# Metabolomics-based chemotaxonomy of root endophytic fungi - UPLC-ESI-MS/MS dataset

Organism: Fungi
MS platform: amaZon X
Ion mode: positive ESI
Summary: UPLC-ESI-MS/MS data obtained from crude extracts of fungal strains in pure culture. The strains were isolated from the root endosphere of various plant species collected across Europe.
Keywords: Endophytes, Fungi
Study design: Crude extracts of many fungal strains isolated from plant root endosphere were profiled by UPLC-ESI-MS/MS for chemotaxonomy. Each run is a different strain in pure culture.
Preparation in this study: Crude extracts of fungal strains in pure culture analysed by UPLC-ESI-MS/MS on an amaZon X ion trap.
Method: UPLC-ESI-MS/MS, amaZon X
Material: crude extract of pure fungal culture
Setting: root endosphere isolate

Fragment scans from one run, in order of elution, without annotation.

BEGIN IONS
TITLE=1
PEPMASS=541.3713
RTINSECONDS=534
470.0422 45
471.0168 54
485.0302 244
486.0242 56
497.9816 93
499.0014 999
499.9553 300
500.9613 67
513.0150 858
514.0142 276
515.0237 67
522.9908 60
525.0131 73
525.9098 107
END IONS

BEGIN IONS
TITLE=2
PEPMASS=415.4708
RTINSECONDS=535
117.1086 35
119.0788 999
127.0423 82
133.0536 139
134.0898 55
151.1719 39
209.0324 38
247.0258 65
251.1251 30
259.0180 73
262.9720 43
277.1278 87
278.0126 37
279.0406 109
295.0076 395
373.1882 41
383.1211 49
385.6799 31
397.1938 232
END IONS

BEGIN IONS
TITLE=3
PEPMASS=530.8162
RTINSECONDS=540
270.9951 116
435.0363 43
439.0710 34
453.0683 57
467.0645 792
468.0823 234
469.0651 79
485.0428 999
486.0383 315
487.0326 67
495.0212 35
496.0313 41
499.0156 65
511.0854 119
512.1128 37
513.0527 308
514.0966 82
END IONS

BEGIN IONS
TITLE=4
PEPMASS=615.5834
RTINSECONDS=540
201.0842 82
273.0886 111
307.2108 71
309.2119 56
325.1383 59
327.1470 155
343.2190 55
351.1152 52
393.0430 53
408.9698 68
410.0478 57
453.0449 61
479.0688 85
501.1620 90
533.2437 72
535.0023 61
537.0685 98
539.1427 64
541.1282 95
551.1613 64
554.0919 55
557.2115 82
563.2153 59
568.2097 95
569.2024 92
570.2640 52
578.8294 72
579.1276 207
580.1381 87
581.1466 176
584.8859 52
587.1737 84
596.0814 311
597.1189 999
598.1086 335
599.1523 542
END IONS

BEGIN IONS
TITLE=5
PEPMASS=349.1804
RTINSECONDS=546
295.1324 43
313.2016 153
329.2052 118
330.1811 35
331.1621 999
332.1923 102
END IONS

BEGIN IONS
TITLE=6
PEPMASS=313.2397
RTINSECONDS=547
109.1479 62
147.0733 57
149.0954 150
155.0843 67
157.1302 72
159.1069 67
173.2110 78
177.0700 77
185.0742 120
209.9431 52
211.0540 130
213.0003 89
217.0983 60
225.0598 92
226.1750 70
237.1024 68
239.1864 179
241.0685 61
243.1532 57
244.1468 58
251.1361 141
253.1438 230
254.1538 53
255.1189 86
266.0538 67
267.1987 483
268.2232 148
269.1517 140
270.1610 167
271.1468 121
277.0197 88
277.1737 62
293.1532 494
294.1585 240
295.1349 999
296.2206 70
END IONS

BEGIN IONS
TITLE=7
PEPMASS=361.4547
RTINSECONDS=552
159.0608 37
187.1239 97
189.1160 88
191.1660 118
197.0887 33
199.1484 33
201.1588 45
203.0739 40
209.1117 40
237.0931 30
239.1489 31
251.1479 70
265.1767 77
275.1456 42
283.2110 211
284.2048 40
293.1556 436
294.1545 85
295.1584 75
297.1721 117
301.1652 94
311.1716 999
312.1561 218
315.1796 55
325.1794 601
326.1678 188
329.1293 456
330.1588 99
343.1675 677
344.1746 123
END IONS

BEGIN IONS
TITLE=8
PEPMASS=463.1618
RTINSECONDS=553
258.9869 999
259.9995 145
271.0016 324
271.9584 60
END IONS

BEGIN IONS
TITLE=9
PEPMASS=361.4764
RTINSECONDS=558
145.0785 41
147.0807 34
149.0998 35
159.0827 37
175.0710 35
187.0977 73
189.1602 124
191.1222 80
201.1245 96
203.1189 73
209.1230 36
213.0421 44
233.1049 47
251.1237 85
253.1108 37
255.1697 55
265.1537 78
269.1523 78
283.1947 177
284.0884 41
293.1241 402
294.1631 84
295.1791 39
297.1976 56
301.1163 109
305.0933 57
307.1519 35
311.1453 999
312.1494 210
315.2114 51
325.1676 687
326.1622 162
329.1484 299
330.1970 70
343.1771 575
344.2553 123
END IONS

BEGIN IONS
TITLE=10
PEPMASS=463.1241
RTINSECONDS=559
259.0069 999
260.0189 185
270.9872 292
271.9975 49
404.9939 72
417.1309 34
443.1393 73
443.9801 84
445.0123 60
446.0374 40
447.0020 41
END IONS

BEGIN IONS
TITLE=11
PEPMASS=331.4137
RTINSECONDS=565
187.1399 51
189.1264 127
191.1591 79
203.1137 32
221.1073 35
235.1104 33
239.0984 38
253.1715 39
277.2004 85
295.1758 481
296.1688 141
313.1684 999
314.1433 204
END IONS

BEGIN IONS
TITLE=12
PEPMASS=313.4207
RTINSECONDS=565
121.0133 32
133.0717 45
147.0987 57
161.0754 44
167.0681 47
175.1494 31
183.1708 37
185.0637 51
187.1340 82
189.1455 152
191.0920 54
199.1048 59
201.0795 47
203.1580 40
209.1113 37
211.1512 39
213.1369 38
215.1126 49
217.0792 40
226.0594 31
235.1262 63
239.2067 66
253.1052 98
267.1700 183
270.1479 69
271.0565 61
277.1526 126
285.2245 41
294.2463 64
295.1526 999
296.1499 268
END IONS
